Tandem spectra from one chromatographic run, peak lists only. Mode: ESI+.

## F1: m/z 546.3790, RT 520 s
MAJOR: 546.3786. MODERATE: 217.1242, 225.0746, 265.0740, 276.1629, 304.1189, 323.1372, 336.1790, 377.1959, 392.2456, 416.2442, 434.2513, 435.2564, 437.2190, 489.3180, 544.3632. MINOR: 258.1485, 501.4383.

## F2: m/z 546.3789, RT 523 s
MAJOR: 322.1325, 434.2557, 546.3818. MODERATE: 202.2211, 217.1258, 240.8543, 276.1672, 336.1836, 372.0296, 389.2676, 426.2343, 433.2329, 435.2559, 481.2612, 482.2581, 488.3977, 489.3240, 501.4630.

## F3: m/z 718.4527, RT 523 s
MAJOR: 718.4523. MODERATE: 270.1518, 434.1823, 486.2838, 519.2629, 546.3061, 547.3051, 606.3232, 658.4312, 659.4387, 715.4533. MINOR: 217.1055, 284.8160, 288.1667, 476.2075, 598.4146, 656.4214, 716.4454.

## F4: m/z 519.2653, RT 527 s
MAJOR: 519.2653. MODERATE: 251.0482, 254.1069, 307.1117, 363.1749, 364.1767, 517.2326. MINOR: 172.1013, 179.1713, 204.1288, 252.0514, 306.1307, 308.1175, 343.9452, 361.2105, 418.2563, 419.2398, 502.9551.

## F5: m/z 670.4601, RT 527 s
MAJOR: 670.4615. MINOR: 109.1062, 144.9887, 172.0974, 233.1724, 301.1375, 332.2057, 346.3308, 361.2134, 363.1675, 390.2505, 416.2628, 447.2898, 473.2792, 505.3433, 506.3439, 509.1933, 564.3763.

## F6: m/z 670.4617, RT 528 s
MAJOR: 670.4615. MODERATE: 505.3365. MINOR: 117.0909, 172.0956, 175.0452, 184.8913, 187.1286, 299.2062, 343.2041, 344.2185, 389.2520, 392.1849, 447.2936, 448.3057, 497.2895, 519.2722, 667.3988, 668.4039.

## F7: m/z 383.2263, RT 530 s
MAJOR: 383.2237. MODERATE: 86.0934, 96.0896, 97.1016, 111.1172, 113.0639, 123.1172, 128.1075, 132.1000, 137.1418, 180.0641, 207.1792, 221.2234, 226.0659, 236.0701, 263.2796, 327.0779, 381.2361.

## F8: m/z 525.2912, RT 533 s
MAJOR: 525.2923. MODERATE: 158.1019, 173.0994, 184.8619, 184.9005, 190.1286, 192.1391, 200.1325, 203.0706, 217.0796, 264.1247, 264.1829, 280.1152, 301.1407, 522.3611, 522.5894, 523.3550, 523.4157.

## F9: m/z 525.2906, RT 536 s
MAJOR: 525.2899. MODERATE: 95.0826, 141.1178, 146.1155, 163.0766, 172.0954, 175.0416, 184.8933, 185.8923, 198.1966, 221.1104, 232.2125, 252.8730, 305.2567, 315.1902, 328.1742, 445.2425, 523.2197.

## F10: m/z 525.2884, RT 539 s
MAJOR: 525.2912. MODERATE: 90.9736, 123.1273, 145.1088, 179.0691, 184.8878, 206.9345, 240.0861, 272.2745, 284.8117, 301.1386, 316.2343, 320.8606, 332.8199, 381.3065, 522.3513, 522.6039, 523.3460.

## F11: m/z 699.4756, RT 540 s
MAJOR: 699.4747. MINOR: 99.0851, 162.9062, 175.1337, 200.1083, 284.8103, 312.1638, 332.2064, 337.1941, 337.2360, 348.2279, 389.2461, 409.6767, 447.2913, 459.0094, 563.3593, 679.4478, 697.8730.

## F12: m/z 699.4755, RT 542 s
MAJOR: 699.4753. MODERATE: 505.3387. MINOR: 82.0760, 117.0908, 166.1104, 172.0947, 184.8902, 249.1480, 283.2693, 371.2461, 372.2481, 389.2522, 390.2507, 446.7136, 447.2879, 563.3690, 661.7361, 696.8701.

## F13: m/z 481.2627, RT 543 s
MAJOR: 481.2632. MODERATE: 78.9837, 95.0877, 101.9731, 165.1229, 172.0954, 173.0970, 174.1264, 184.8914, 240.0856, 254.0973, 273.1602, 315.1870, 343.2108, 360.0749, 381.2710, 443.3750, 479.2614.

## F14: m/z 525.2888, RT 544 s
MAJOR: 525.2886. MODERATE: 90.9791, 99.0792, 142.0749, 165.1612, 172.0968, 184.8873, 249.1040, 252.8760, 260.0422, 271.9690, 303.0959, 423.2172, 476.3287, 482.2835, 522.5944, 523.2780, 523.6033.

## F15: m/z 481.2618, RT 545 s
MAJOR: 481.2606. MODERATE: 97.0908, 105.0694, 121.1038, 135.1133, 147.0748, 158.0826, 172.0952, 228.1785, 242.1381, 259.0941, 264.2097, 275.1217, 332.1738, 435.2752, 447.4104, 479.2566, 479.3471.

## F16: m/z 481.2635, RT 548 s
MAJOR: 481.2636. MODERATE: 85.0642, 90.9753, 108.0902, 125.1001, 136.0392, 151.1478, 156.0105, 157.1298, 172.0965, 184.8878, 208.1138, 236.2265, 242.1413, 323.3429, 338.3212, 378.1412, 479.4300.

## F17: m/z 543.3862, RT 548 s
MAJOR: 90.9772, 129.0777, 142.1199, 151.0745, 163.0349, 183.0621, 184.8914, 185.0848, 191.0327, 203.1779, 258.1282, 260.9180, 357.2176, 370.2517, 482.3846, 500.2398, 541.2194, 541.4969.

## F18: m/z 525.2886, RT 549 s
MAJOR: 525.2877. MODERATE: 93.0767, 109.1053, 123.1151, 154.0084, 168.9353, 177.0105, 183.0629, 184.8889, 186.1112, 195.1221, 226.9612, 244.0877, 252.8776, 254.1047, 336.1201, 347.7943, 523.3845.

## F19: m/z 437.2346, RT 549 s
MAJOR: 437.2366. MODERATE: 82.0732, 102.0634, 107.0532, 109.1011, 124.1171, 130.0847, 162.9943, 164.0874, 169.0696, 173.1023, 184.8897, 185.8918, 213.1093, 236.8716, 282.1328, 288.2794, 378.2495.

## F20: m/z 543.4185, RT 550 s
MAJOR: 543.4205. MODERATE: 89.0573, 110.0632, 143.0884, 161.0965, 165.0546, 183.1778, 185.0838, 201.1587, 202.0506, 212.1247, 226.8714, 250.9238, 258.1283, 301.1559, 370.2482, 472.1927, 541.4028.

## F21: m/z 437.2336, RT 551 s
MAJOR: 437.2344. MODERATE: 94.9404, 108.0778, 123.1181, 135.0440, 160.9779, 184.8919, 187.1158, 206.9940, 248.2606, 270.3093, 318.1912, 393.3104. MINOR: 90.9762, 177.0923, 290.2536, 295.1405, 352.8727.

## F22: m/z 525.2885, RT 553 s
MAJOR: 525.2886. MODERATE: 90.9772, 111.1181, 163.1121, 172.0961, 177.0887, 184.8925, 189.1689, 191.1288, 220.0931, 264.1170, 265.1444, 269.2025, 320.8633, 421.2074, 430.2963, 507.3914, 523.5886.

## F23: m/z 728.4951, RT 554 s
MAJOR: 728.4980. MODERATE: 725.4488. MINOR: 87.0447, 175.1364, 184.8874, 254.0992, 287.1298, 311.1164, 367.1787, 369.2803, 389.2514, 446.7041, 489.1692, 505.3212, 506.3357, 515.1678, 692.4589, 720.8867.

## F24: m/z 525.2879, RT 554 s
MAJOR: 525.2880. MODERATE: 177.0899, 184.8901, 192.1348, 236.1316, 252.8749, 284.8138, 323.1394, 346.7869, 393.2094, 455.3845, 459.4573, 481.3640, 522.5915. MINOR: 148.9807, 225.1830, 274.8253, 523.6066.

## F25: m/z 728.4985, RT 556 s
MAJOR: 728.4957. MINOR: 87.0410, 117.0914, 172.1125, 184.8890, 186.1220, 292.8231, 331.2050, 347.1421, 371.2403, 387.2409, 389.2551, 447.2889, 505.3325, 564.3694, 619.3957, 671.4796, 680.4733.

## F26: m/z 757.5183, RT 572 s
MAJOR: 757.5149. MINOR: 99.0752, 186.1247, 291.2129, 309.2242, 387.2404, 389.2520, 447.3412, 448.3000, 495.2945, 547.6478, 564.3759, 621.4268, 679.4532, 706.7169, 739.4998, 755.4482, 755.4973.

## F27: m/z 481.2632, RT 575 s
MAJOR: 481.2631. MODERATE: 85.0275, 95.0877, 176.0781, 303.2516, 343.2753, 345.2030, 383.2570, 479.2355. MINOR: 97.0654, 135.1181, 147.1134, 173.1075, 190.8954, 245.0919, 343.2185, 391.3572, 464.4129.

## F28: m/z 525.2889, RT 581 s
MAJOR: 525.2878. MODERATE: 97.0987, 111.1349, 136.1151, 172.0917, 190.9014, 211.0954, 227.0271, 301.1335, 325.1757, 326.1766, 337.1086, 365.3410, 422.2487, 478.8832, 483.2955, 522.5989, 523.2703.

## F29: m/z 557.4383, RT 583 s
MAJOR: 557.4390. MODERATE: 82.9470, 121.0340, 145.0952, 165.1689, 177.0899, 184.8882, 231.1641, 250.0745, 258.8129, 276.1186, 285.1392, 309.7980, 458.2352, 497.4029, 512.4213, 553.1230, 555.4129.

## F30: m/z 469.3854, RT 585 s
MAJOR: 469.3853. MINOR: 65.0154, 83.0812, 87.0418, 95.0897, 122.0706, 162.9969, 181.1175, 184.8876, 205.2049, 207.1830, 243.7557, 254.0988, 402.4591, 449.8655, 454.8755, 467.2591, 467.5562.

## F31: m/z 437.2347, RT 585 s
MAJOR: 437.2361. MODERATE: 109.0285, 123.1425, 143.9959, 184.8854, 303.2968, 435.2082. MINOR: 83.0884, 123.1160, 155.8096, 173.0997, 202.1128, 229.0323, 291.3115, 373.2291, 389.3010, 394.3414, 435.3206.

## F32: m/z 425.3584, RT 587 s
MAJOR: 425.3599. MODERATE: 119.0845, 191.1069. MINOR: 77.0366, 81.0714, 111.1134, 135.1129, 137.1339, 158.0821, 162.0516, 172.0977, 177.0554, 178.1654, 208.1367, 220.2141, 236.2448, 254.1095, 260.0967.

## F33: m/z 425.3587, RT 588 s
MAJOR: 425.3602. MODERATE: 79.0526, 87.0428, 90.9753, 95.0838, 107.0490, 141.1286, 143.0123, 152.1441, 172.0958, 184.8862, 203.0576, 233.2236, 335.8831, 345.1707, 359.8937, 369.3945, 414.4341.

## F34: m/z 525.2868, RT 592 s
MAJOR: 525.2889. MODERATE: 95.0877, 148.9830, 175.1507, 190.9029, 237.2265, 240.9301, 433.3985, 481.4395. MINOR: 107.0833, 117.0713, 158.0780, 161.9933, 190.9392, 200.1392, 205.9970, 361.8383, 414.3733.

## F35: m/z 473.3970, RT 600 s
MAJOR: 473.3981. MODERATE: 87.0481, 157.8031, 172.0943, 181.0904, 183.0887, 251.0459, 253.2811, 255.1796, 281.1849, 285.9482, 307.1085, 308.1133, 341.2484, 415.2799, 429.3741, 471.3324, 471.3750.

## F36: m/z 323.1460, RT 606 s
MAJOR: 245.9978, 260.0098, 278.0198, 290.0218, 308.0318, 323.1495. MODERATE: 109.0989, 111.0447, 152.1464, 172.0956, 186.0092, 215.0318, 227.9858, 229.9991, 246.1914, 248.0113, 251.1270, 284.2988.

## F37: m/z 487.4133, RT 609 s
MAJOR: 487.4112. MODERATE: 120.9880, 121.0602, 123.1130, 150.1914, 168.1482, 173.1032, 175.1430, 191.0245, 197.0607, 254.1013, 269.9763, 321.2268, 333.0876, 443.3838, 447.3944, 485.1719, 485.3889.

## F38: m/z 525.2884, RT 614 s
MAJOR: 525.2899. MODERATE: 104.0045, 137.1334, 149.0049, 151.1063, 173.0935, 184.8903, 191.1124, 251.0781, 254.1015, 255.0561, 256.2544, 297.1521, 309.1019, 318.2056, 347.3495, 523.2811, 523.4141.

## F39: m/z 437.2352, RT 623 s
MAJOR: 437.2350. MODERATE: 83.0846, 101.0557, 107.0860, 117.9850, 123.1132, 134.8962, 161.0964, 163.0779, 165.0870, 178.1281, 186.1141, 199.1477, 202.1125, 256.0983, 301.2228, 326.1080, 345.2422.

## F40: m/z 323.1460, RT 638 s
MAJOR: 260.0111, 278.0223, 290.0202, 308.0314, 323.1468. MODERATE: 116.9736, 172.0955, 184.9808, 186.0068, 215.0330, 227.9815, 231.0025, 245.9947, 251.1257, 261.9088, 281.1483, 321.2080, 321.2442.

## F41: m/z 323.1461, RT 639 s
MAJOR: 227.9830, 245.9938, 260.0114, 278.0210, 290.0226, 308.0326, 323.1448. MODERATE: 87.0427, 127.0187, 172.1001, 184.8855, 186.0089, 200.9697, 215.0350, 230.0006, 233.8990, 251.1283, 261.0098.

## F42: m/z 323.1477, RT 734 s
MAJOR: 172.0960, 245.9990, 251.1257, 260.0122, 278.0220, 290.0227, 308.0348, 323.1475. MODERATE: 87.0441, 112.0788, 115.9680, 153.9802, 173.0976, 184.9803, 198.9999, 227.9917, 261.0033, 261.8928.

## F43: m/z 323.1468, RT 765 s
MAJOR: 172.0972, 186.0072, 260.0117, 278.0227, 290.0210, 308.0336, 323.1458. MODERATE: 61.0623, 139.0022, 184.9747, 215.0349, 243.8842, 245.9943, 248.0087, 251.1250, 252.1270, 254.1004, 261.8970.

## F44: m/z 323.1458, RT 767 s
MAJOR: 172.0961, 245.9910, 260.0112, 278.0201, 290.0196, 308.0308, 323.1440. MODERATE: 87.0455, 172.0679, 173.0938, 215.0325, 230.0040, 230.8604, 233.8939, 248.0105, 251.1216, 261.0067, 280.0327.

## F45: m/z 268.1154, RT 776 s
MAJOR: 87.0438, 101.0589, 172.0948, 186.1107. MODERATE: 63.0462, 88.0466, 95.0141, 102.0635, 112.0758, 149.1045, 184.9754, 187.1227, 203.0294, 219.1712, 223.1680, 233.8557, 242.1600, 266.2430.

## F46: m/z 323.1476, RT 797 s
MAJOR: 172.0957, 233.8993, 251.1252, 260.0103, 278.0213, 290.0204, 308.0327, 323.1471. MODERATE: 90.9756, 150.1023, 185.0042, 220.8653, 227.9890, 245.9934, 248.0137, 251.9099, 260.0602, 261.8999.

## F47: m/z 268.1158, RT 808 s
MAJOR: 101.0596. MODERATE: 87.0430, 100.0732, 102.0777, 112.0737, 126.0582, 132.9939, 140.0730, 145.0643, 157.9810, 172.0957, 183.1001, 186.1127, 187.1153, 216.9934, 226.1597, 240.1384. MINOR: 126.0917.

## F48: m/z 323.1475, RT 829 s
MAJOR: 87.0443, 245.9935, 251.1238, 260.0125, 278.0219, 290.0243, 308.0346, 323.1466. MODERATE: 133.9451, 172.0977, 173.1125, 184.9785, 220.8661, 229.9987, 230.0361, 233.0457, 248.0127, 258.0023.

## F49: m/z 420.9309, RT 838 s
MAJOR: 148.9821. MODERATE: 120.9825, 148.8762, 149.9878, 162.9967, 172.0940, 184.9786, 185.9781, 201.0175, 216.9704, 217.0777, 219.0554, 267.1340, 287.1569, 289.1777, 355.0490, 419.3145, 419.3484.

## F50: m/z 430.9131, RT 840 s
MAJOR: 90.9747, 158.9641. MODERATE: 77.0207, 87.0435, 101.0595, 130.0798, 136.0250, 158.0806, 171.0159, 184.8949, 199.0099, 202.9043, 226.9490, 227.0299, 250.8822, 349.2815, 429.2372, 429.2817.

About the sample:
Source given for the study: environmental samples
MS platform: maXis
Preparation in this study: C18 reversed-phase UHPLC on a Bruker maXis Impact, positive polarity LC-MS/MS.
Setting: cave
Material: bacterial isolate
Title: Cave Bacteria Metabolic Profiling
Accession: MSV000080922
